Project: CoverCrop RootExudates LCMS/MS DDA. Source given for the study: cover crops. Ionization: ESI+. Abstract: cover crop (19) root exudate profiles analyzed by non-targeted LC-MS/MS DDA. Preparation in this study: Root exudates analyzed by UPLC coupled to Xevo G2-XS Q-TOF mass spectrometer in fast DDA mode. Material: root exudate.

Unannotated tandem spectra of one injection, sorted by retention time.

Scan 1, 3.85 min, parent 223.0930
strong (>30%): 120.0810
medium (5-30%): 91.0549 97.9689 104.0512 126.1291 131.0753 207.0936
weak (<5%): 93.0698 118.0699 147.0057 167.0751 182.0942 208.0889 208.1032

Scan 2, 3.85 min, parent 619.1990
strong (>30%): 525.2975
medium (5-30%): 284.1619 302.1500 329.1340 369.1708 391.1898 456.1967 470.4853 488.1798 547.1563 547.2189 555.3049 573.1894 573.8007

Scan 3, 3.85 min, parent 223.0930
strong (>30%): 120.0819
medium (5-30%): 91.0516 104.0503 126.1285 147.0096 207.0931 208.0932
weak (<5%): 97.9692 97.9741 121.0848 130.0730 131.0838 167.0707 182.0984

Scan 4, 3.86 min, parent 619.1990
strong (>30%): 132.0683 139.1109 168.0138 245.1237 461.7152 474.2060 525.3007 528.9271 539.1147 543.3074 601.1110
medium (5-30%): 242.9899 278.1505 364.1109

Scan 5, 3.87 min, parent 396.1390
strong (>30%): 140.1108 194.1143 212.1260 212.1330 247.0987 342.1306
medium (5-30%): 81.0729 98.0997 112.1100 175.1266 176.1024 225.0885 360.1530 378.1638

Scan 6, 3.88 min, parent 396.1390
strong (>30%): 212.1283 360.1486
medium (5-30%): 137.0574 137.0676 149.0250 176.1034 194.1176 212.1445 247.1016 342.1350 342.1484 360.1395 378.1614 379.1687

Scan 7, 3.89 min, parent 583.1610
strong (>30%): 100.0791 144.1093 175.0381 334.0958 353.1491 358.0963 401.0550 429.1514 442.2826 485.5209 537.1290 551.2856 553.3099 566.1948

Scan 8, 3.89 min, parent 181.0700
strong (>30%): 153.0746 165.0683 165.0797
medium (5-30%): 98.9659 135.0481 141.0711 142.0861 151.0619 152.0611 152.0693 153.0661 166.0687 166.0804 181.0732

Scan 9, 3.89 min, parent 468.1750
strong (>30%): 225.0908 319.1337 378.2339
medium (5-30%): 112.1168 132.0639 272.1225 301.0989 310.1092 317.0711 317.1633 320.1379 402.2581 408.2394 411.1132

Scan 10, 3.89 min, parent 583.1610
strong (>30%): 125.0755 167.1197 217.1225 235.0115 295.2387 353.0993 356.0679 369.2808 422.1804 427.1566 449.0542 503.6957 525.0679 530.1514

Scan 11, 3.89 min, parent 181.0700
strong (>30%): 152.0683 165.0705 166.0759
medium (5-30%): 79.0593 98.9627 116.0666 140.0527 141.0721 152.0603 153.0663 164.0600 167.0736 178.0815 181.0714

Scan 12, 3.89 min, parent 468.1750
strong (>30%): 132.0640 213.0963 215.0125 309.1701 319.1349 408.2481 418.6592
medium (5-30%): 100.1176 210.1530 225.0938 301.1259 320.1354 423.1390 432.1654

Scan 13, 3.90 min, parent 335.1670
strong (>30%): 97.0329 98.0958 107.0498 181.0923 217.0826 229.1324 237.1733 253.0645 253.1226 253.1638 264.1107 317.2020 318.2059 321.1139

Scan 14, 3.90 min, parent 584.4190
strong (>30%): 129.1047 269.1494 312.1043 343.3119 418.6795 433.1779 467.3369 486.2902 486.3307 501.9636 516.1877 531.1943 566.3121 566.4155

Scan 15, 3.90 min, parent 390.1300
strong (>30%): 85.0318 132.0619 132.0706 212.1063 213.0937 241.0840 241.0979 249.0911
medium (5-30%): 107.0501 137.0605 149.0261 242.0914 290.1454 305.1595

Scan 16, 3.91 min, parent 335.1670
strong (>30%): 122.0191 126.0275 135.0518 136.0784 167.1161 208.0301 234.1247 247.0926 253.1276 255.0803 290.1755 291.1707 295.1447 320.1284

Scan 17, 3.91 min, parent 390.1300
strong (>30%): 132.0669 241.0872
medium (5-30%): 215.1418 242.0978 251.0523 253.0846 255.1171 267.1687 304.0915 308.1283 313.0890 333.1667 344.9245 345.1944

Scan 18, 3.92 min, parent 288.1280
strong (>30%): 107.0505 121.0649 151.0763 190.1281 252.1780 270.1891
medium (5-30%): 107.0592 121.0749 150.0911 161.0791 167.0977 186.1329 206.1149 213.0928

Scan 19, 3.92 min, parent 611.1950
strong (>30%): 142.1003 162.0808 249.1748 250.2062 253.0892 276.1359 299.1290 377.0859 398.1083 548.1687 550.2623 566.4418 581.2012 585.0322

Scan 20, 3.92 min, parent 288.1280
strong (>30%): 107.0478 121.0666 151.0753
medium (5-30%): 86.0659 109.0331 150.0906 151.0809 159.0243 160.9904 183.0160 195.0870 213.0940 225.0986 252.1788

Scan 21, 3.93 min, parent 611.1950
strong (>30%): 114.0730 196.0819 224.1170 256.2166 260.0479 336.0602 394.1742 395.1025 512.1232 540.7464 551.2521 582.1870 594.1841 594.2411

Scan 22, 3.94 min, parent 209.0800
strong (>30%): 84.9622 106.0638 106.0694 128.0338
medium (5-30%): 79.0549 91.0531 107.0664 107.0727 125.0649 130.0836 146.0968 165.0704 168.9589 181.0649

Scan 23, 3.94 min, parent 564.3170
strong (>30%): 327.1548 408.2390 564.3196
medium (5-30%): 269.1175 273.1040 297.0768 347.0850 433.2158 454.2980 484.7486 498.2232 536.2085 547.2255 548.1923

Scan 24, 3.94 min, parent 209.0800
strong (>30%): 106.0656
medium (5-30%): 84.9556 84.9646 87.0202 104.0488 107.0716 126.9591 128.0306 128.0366 153.0784 165.0821 181.0627 182.0853 195.0657

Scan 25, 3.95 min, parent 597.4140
strong (>30%): 227.1783 293.0690 467.3261 524.2765 580.2705 580.4095
medium (5-30%): 211.1568 230.1376 340.2600 409.7603 454.3705 524.2558 536.2490 563.3372

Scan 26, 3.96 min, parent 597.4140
strong (>30%): 227.1732 306.1728 341.2568 357.2945 449.2081 453.3467 467.3282 579.4234 580.3991 580.4189
medium (5-30%): 211.1571 337.2176 453.2240 554.2700

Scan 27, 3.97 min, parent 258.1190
strong (>30%): 213.0922
medium (5-30%): 119.0493 129.0713 152.0641 157.0654 157.1023 167.0884 185.0977 195.0819 198.0695 214.0955
weak (<5%): 165.0694 170.0723 171.0812

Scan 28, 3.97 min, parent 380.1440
strong (>30%): 86.0596 112.1139 114.0569 149.0237 214.1544 362.1571 362.1711
medium (5-30%): 132.0688 149.0320 196.1332 214.1417 225.0907 331.1150 363.1768

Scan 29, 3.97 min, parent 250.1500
strong (>30%): 121.0886 123.0905 151.0859
medium (5-30%): 81.0726 107.0512 110.0971 119.9653 134.1007 135.1005 136.1200 168.1362 209.1262 232.1732 233.1689

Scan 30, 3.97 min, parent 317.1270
strong (>30%): 218.1176 259.1210 317.1253
medium (5-30%): 112.1190 140.0701 147.0556 173.0982 184.1449 187.0941 192.1115 201.0795 219.0518 220.0471 227.1466

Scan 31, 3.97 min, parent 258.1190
strong (>30%): 213.0918
medium (5-30%): 119.0500 157.1039 167.0854 170.0735 185.0984 195.0834 198.0704 214.0966
weak (<5%): 129.0707 152.0627 157.0649 165.0698 171.0781

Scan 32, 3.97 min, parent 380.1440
strong (>30%): 114.0567 149.0249 196.1372 211.0761 223.1487 225.0998 235.1508 239.0650 255.1775 280.0880 362.1602 362.1750 363.1729
medium (5-30%): 112.1127

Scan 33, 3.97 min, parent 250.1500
strong (>30%): 69.0761 107.0465 121.0872 123.0319 125.0300 136.0802 151.0890 168.0856
medium (5-30%): 133.0274 151.1266 168.1272 187.0778 204.1735 232.1738

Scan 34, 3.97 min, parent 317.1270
strong (>30%): 69.0431 84.0454 120.0509 121.0659 150.0656 155.0725 198.1113 215.0924 219.0494 225.1364 235.0431 236.1269 254.0886 259.1126

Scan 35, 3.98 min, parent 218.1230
strong (>30%): 118.0658
medium (5-30%): 77.0438 91.0517 91.0574 119.0474 119.0592 119.0666 151.0574 173.0612 199.1419
weak (<5%): 135.0041 142.9092 159.1050 201.0475

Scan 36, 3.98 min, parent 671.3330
strong (>30%): 671.3328
medium (5-30%): 171.0204 272.1366 324.1490 387.2781 413.1531 416.1149 485.1957 509.2460 534.1332 617.2764 634.5581 635.4102
weak (<5%): 655.2905

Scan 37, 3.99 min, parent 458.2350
strong (>30%): 89.0642 133.0869
medium (5-30%): 72.0830 89.0595 131.0737 145.0683 177.1151 236.1345 296.1370 325.1406 417.1534 423.1989 440.2836 458.2304

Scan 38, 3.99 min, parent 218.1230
strong (>30%): 118.0647
medium (5-30%): 83.0663 83.0861 91.0501 91.0584 94.0656 117.0556 119.0672 120.0501 122.9495 141.0082 141.0166 164.0698 174.0671

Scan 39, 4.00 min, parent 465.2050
strong (>30%): 112.1158 321.1884 394.2169
medium (5-30%): 105.0312 162.0663 269.1381 292.1580 293.1800 364.1510 384.2265 419.2103 436.2547 448.2384 449.1638

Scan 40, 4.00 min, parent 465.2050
strong (>30%): 133.0938 191.0572 209.0994 249.1638 295.1705 316.0182 321.2011 348.1696 371.0939 393.2075 394.2177 431.1775 447.1370 447.1904

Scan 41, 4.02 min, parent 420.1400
strong (>30%): 172.0625 190.0781 213.0909
medium (5-30%): 111.0444 128.0678 129.0847 172.0720 190.0699 208.0857 213.1029 261.1333 288.1487 361.1689 363.1970

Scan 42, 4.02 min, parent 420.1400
strong (>30%): 172.0613 190.0741 213.0916
medium (5-30%): 128.0690 144.1031 162.0806 172.0742 213.1042 263.1424 268.0856 291.0529 299.1264 308.2396 345.2030

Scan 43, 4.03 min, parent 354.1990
strong (>30%): 112.1129
medium (5-30%): 69.0736 114.0887 122.0693 141.1223 154.0622 219.0862 219.1201 222.1556 273.0633 279.0961 309.0534 322.0887 337.1184

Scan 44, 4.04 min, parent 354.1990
strong (>30%): 112.1117 112.1170
medium (5-30%): 87.0474 107.0499 133.0919 136.0427 163.0767 189.0596 197.1315 210.1461 224.1550 282.1211 294.1761 333.2326

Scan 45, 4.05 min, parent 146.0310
strong (>30%): 91.0554 117.0602 118.0647
medium (5-30%): 89.0408 92.0471 92.0593 115.0540 118.0765 128.0651 131.0457
weak (<5%): 64.9752 65.0408 67.0401 119.0541

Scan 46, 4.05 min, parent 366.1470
strong (>30%): 107.0485 119.0490 213.0936 225.0950 336.2261
medium (5-30%): 119.0571 137.0578 137.0642 173.1348 197.0976 198.0965 213.0831 226.0963 351.0307

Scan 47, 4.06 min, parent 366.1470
strong (>30%): 137.0622 197.0984 225.0938
medium (5-30%): 107.0477 107.0543 119.0503 137.0718 167.0893 169.1023 213.0892 213.0982 226.1008 242.1336 336.2296

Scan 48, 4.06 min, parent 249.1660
strong (>30%): 69.0449 151.1232 167.1185
medium (5-30%): 168.1216
weak (<5%): 81.0696 145.0166 152.1274

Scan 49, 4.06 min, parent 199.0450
strong (>30%): 152.0634 153.0675 181.0647
medium (5-30%): 116.9790 127.0540 128.0574 128.0648 141.0760 153.0803 154.0692 157.0677 169.0674 182.0698 197.0665

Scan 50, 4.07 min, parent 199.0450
strong (>30%): 128.0629 152.0644 153.0683 181.0662
medium (5-30%): 72.9387 115.0539 116.9821 127.0561 141.0682 153.0763 156.0862 182.0659 182.0748 197.0605

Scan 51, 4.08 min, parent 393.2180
strong (>30%): 336.2185 336.2294 348.2306
medium (5-30%): 215.0555 217.1077 240.1062 260.0948 270.1169 336.2501 337.2332 351.1346 352.1426 375.2084 376.1906

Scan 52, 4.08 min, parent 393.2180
strong (>30%): 336.2290 348.2348
medium (5-30%): 131.0686 213.0912 225.0898 225.1028 237.1663 336.2079 337.2299 348.2188 352.1302 375.2096 376.1748 376.2012

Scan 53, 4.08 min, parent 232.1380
strong (>30%): 106.0689 114.0540 129.0655 132.0682 146.0954 151.0883 153.0788 159.1039 162.1229 162.1306 172.1097 172.1411 174.1322 188.1488

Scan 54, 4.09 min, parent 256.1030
strong (>30%): 93.0670 100.0396 101.0361 143.0754 183.0692 223.1504 224.1456 226.1357 226.1644 238.1599 238.1755 240.1411 241.1070 241.1449

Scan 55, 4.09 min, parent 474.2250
strong (>30%): 146.0607 176.0725 178.0852 178.0976 258.1504 260.1621 278.1781
medium (5-30%): 126.1275 147.0691 179.0684 230.0859 415.1618 456.2295 474.2287

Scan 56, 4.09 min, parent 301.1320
strong (>30%): 95.0902 100.1120 110.1077 133.0352 147.0543 149.0672 169.1013 202.1155 213.0910 246.0670
medium (5-30%): 134.0355 170.1442 179.0896 239.1152

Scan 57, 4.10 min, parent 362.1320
strong (>30%): 119.0506 132.0680 213.0931
medium (5-30%): 91.0603 120.0504 120.0599 150.0605 161.0851 265.1396 265.1522 280.1316 283.1617 320.1264 345.1336

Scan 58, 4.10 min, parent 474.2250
strong (>30%): 146.0623 176.0742 178.0830 178.0920 278.1770
medium (5-30%): 118.0654 126.1269 147.0427 159.0121 196.1019 258.1514 260.1604 260.1707 278.1920

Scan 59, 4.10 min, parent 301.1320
strong (>30%): 104.0470 114.0949 125.0805 149.0603 149.0679 151.0356 175.0437 179.0883 197.0993 213.0926 219.0775 225.0938 284.1562 291.0453

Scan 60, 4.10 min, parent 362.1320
strong (>30%): 119.0489 119.0565 132.0659 213.0928
medium (5-30%): 91.0544 107.0613 120.0519 132.0727 159.0308 168.0721 214.0943 265.1471 280.1378 317.1684

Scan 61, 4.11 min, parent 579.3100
strong (>30%): 186.1012 194.0835 224.1271 227.1920 335.1241 363.1259 392.7622 407.6549 432.2797 492.0327 505.2457 562.1894 562.4307 563.2513

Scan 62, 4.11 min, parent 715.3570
strong (>30%): 157.0966 300.2001 380.1664 445.2177 467.1293 474.2497 535.0617 634.8541 641.3965 671.2890 672.2376 672.2921 673.2938 693.8524

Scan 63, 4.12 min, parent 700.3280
strong (>30%): 700.3362
medium (5-30%): 373.0791 650.9595
weak (<5%): 133.0670 149.0598 253.0914 372.1604 428.1953 561.1324 563.1080 583.7611 612.3406 629.3954 665.1818

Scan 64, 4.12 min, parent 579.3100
strong (>30%): 228.1648 248.1055 263.1070 290.1205 325.1438 353.8567 430.1583 437.2354 464.2625 535.3123
medium (5-30%): 273.1298 324.1714 338.2163 416.1906

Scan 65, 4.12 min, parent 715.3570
strong (>30%): 139.0755 211.0846 326.2392 345.1585 353.1320 361.1191 371.1211 426.3162 486.2888 513.1882 555.1830 645.6781 678.2571 698.3495

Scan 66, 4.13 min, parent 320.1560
strong (>30%): 132.0672 214.1469
medium (5-30%): 107.0486 107.0574 119.0452 132.0806 146.0776 149.0647 184.1486 187.0829 192.1341 279.1387 302.1479 302.1703

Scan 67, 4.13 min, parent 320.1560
strong (>30%): 107.0514 214.1459
medium (5-30%): 77.0476 98.1028 131.0635 132.0661 133.0647 146.0756 172.0566 173.0855 174.0990 203.1386 261.0869 305.0762

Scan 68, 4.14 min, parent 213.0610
strong (>30%): 91.0509 91.0576 119.0509
medium (5-30%): 92.0562 92.0634 117.0663 131.9279 144.0611 151.0557 152.0701 165.0698 165.0764 166.0791 170.0741

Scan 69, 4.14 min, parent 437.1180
strong (>30%): 293.1053 375.1437
medium (5-30%): 112.1115 177.0579 209.1707 243.1038 265.0930 268.1826 288.1388 293.0932 314.1359 333.1700 377.1365 420.1656

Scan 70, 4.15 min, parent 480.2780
strong (>30%): 112.1176 144.0706 149.0357 186.0995 206.0913 257.1081 319.1727 353.1358 372.2267 409.4991 421.2676 435.1589 463.1609 463.2438

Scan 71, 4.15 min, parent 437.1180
strong (>30%): 168.1028 196.1429 247.0469 254.1774 265.0829 270.1048 321.0986 328.2271 340.2562 355.1650 362.7018 375.1372 395.2346
medium (5-30%): 172.1369

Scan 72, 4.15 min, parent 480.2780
strong (>30%): 114.0918 119.0972 174.1466 285.0742 374.0851 378.2298 380.2820 424.7003 440.1168 452.2362 462.1780 462.2159 463.1969 480.2745

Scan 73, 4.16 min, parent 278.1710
strong (>30%): 91.0549 201.0472
medium (5-30%): 173.0543 186.1498
weak (<5%): 92.0571 133.0173 134.0791 150.0600 153.0669 171.0377 173.0913 183.0790 184.1022 247.0511

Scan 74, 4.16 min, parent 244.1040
strong (>30%): 107.0496 121.0665
medium (5-30%): 77.0429 83.0865 91.0539 93.0739 97.1054 99.0484 100.1106 100.1213 108.0526 120.0797 122.0662 163.0473

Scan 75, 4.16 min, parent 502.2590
strong (>30%): 89.0619 133.0849 385.1996
medium (5-30%): 129.9939 133.0991 149.1030 157.0599 177.1158 294.1635 300.1497 310.6855 325.0117 348.1209 381.1222

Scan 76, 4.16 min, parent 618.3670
strong (>30%): 182.1178 217.1405 219.0947 269.0464 277.1064 406.0861 507.3144 524.2745 535.1434 553.7649
medium (5-30%): 310.1063 379.2635 428.1658 472.2921

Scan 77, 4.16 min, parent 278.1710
strong (>30%): 201.0474
medium (5-30%): 91.0568 186.1525
weak (<5%): 130.0765 151.0595 152.0583 173.0513 184.0900 186.1451 203.1121 211.0788 247.0657 249.7814 271.0195

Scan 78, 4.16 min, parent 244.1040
strong (>30%): 121.0672
medium (5-30%): 77.0402 81.0397 81.0731 92.0622 100.1131 107.0470 107.0537 108.0535 120.0878 122.0667 145.0426 178.1089 216.1121

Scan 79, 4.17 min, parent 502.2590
strong (>30%): 89.0594 133.0874
medium (5-30%): 87.0519 131.0704 153.0644 175.1024 177.1069 177.1174 245.1116 253.1839 265.1579 311.1950 367.1064 413.1754

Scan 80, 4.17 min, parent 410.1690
strong (>30%): 225.0868 225.0954 237.0906 237.1014 286.1510 343.1339 392.1848
medium (5-30%): 91.0565 107.0491 112.1144 151.0945 255.1070 374.1762 393.1838

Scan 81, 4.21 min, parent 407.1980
strong (>30%): 149.0349 156.0695 178.0884 182.1973 196.0675 225.0920 315.0556 317.2278 319.1975 336.2310 348.1646 362.1797 389.1524 407.1930

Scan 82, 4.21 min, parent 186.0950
strong (>30%): 171.1049
medium (5-30%): 144.0569 144.0671 170.1028 172.1119
weak (<5%): 103.0537 146.0216 155.0669 156.0785 157.0912 158.0994 159.0138 169.0995 184.1114

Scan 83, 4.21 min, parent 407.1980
strong (>30%): 119.0537 190.0518 213.0870 213.0991 225.0967 226.1147 227.1209 243.0573 254.0569 326.0988 326.1089 336.2302 349.1888 362.1342

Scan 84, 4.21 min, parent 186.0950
strong (>30%): 171.1057
medium (5-30%): 99.0480 140.0704 156.0812 171.1161 172.1136
weak (<5%): 85.0861 89.0358 92.0102 121.0355 123.0135 142.0318 156.0684 170.0990

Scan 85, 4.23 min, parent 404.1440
strong (>30%): 132.0658
medium (5-30%): 213.0955 225.0951 255.1029 256.1069 347.1770 386.1707
weak (<5%): 114.0568 133.0701 173.1338 197.0956 225.0842 303.1528 322.1277

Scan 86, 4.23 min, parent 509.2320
strong (>30%): 438.2399
medium (5-30%): 112.0838 225.0863 243.1165 267.1031 279.0954 283.7144 297.1616 329.1299 333.1503 335.0540 358.0120 429.1237 473.2504

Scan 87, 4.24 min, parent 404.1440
strong (>30%): 132.0661 255.1052
medium (5-30%): 85.0299 133.0689 212.1783 213.0904 225.0838 347.1618 347.1740 347.1877 386.1604
weak (<5%): 225.1089 242.1284 256.1088

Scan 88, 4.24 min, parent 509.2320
strong (>30%): 438.2417 438.2549
medium (5-30%): 114.0907 137.0659 220.1150 225.0940 249.1647 263.1830 351.2061 357.0269 365.8833 416.6544 437.2425 492.2278

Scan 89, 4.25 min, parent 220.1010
strong (>30%): 138.0541 138.0629
medium (5-30%): 77.0383 78.0458 93.0384 111.0435 117.0752 118.0702 129.0664 139.0664 143.0830 160.0920 173.0614 220.1049

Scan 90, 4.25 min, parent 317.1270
strong (>30%): 138.1341 185.0825 188.9850 199.0987 201.0794 201.0880 212.1078 214.9954 216.9943 218.1296 219.0471 220.1709 235.0467 259.1539

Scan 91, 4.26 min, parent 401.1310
strong (>30%): 122.0454 137.0620 189.0538 204.0751 215.9928 220.9531 220.9671 225.1031 229.9702 266.1541 278.9894 323.1945 348.2316 384.2385
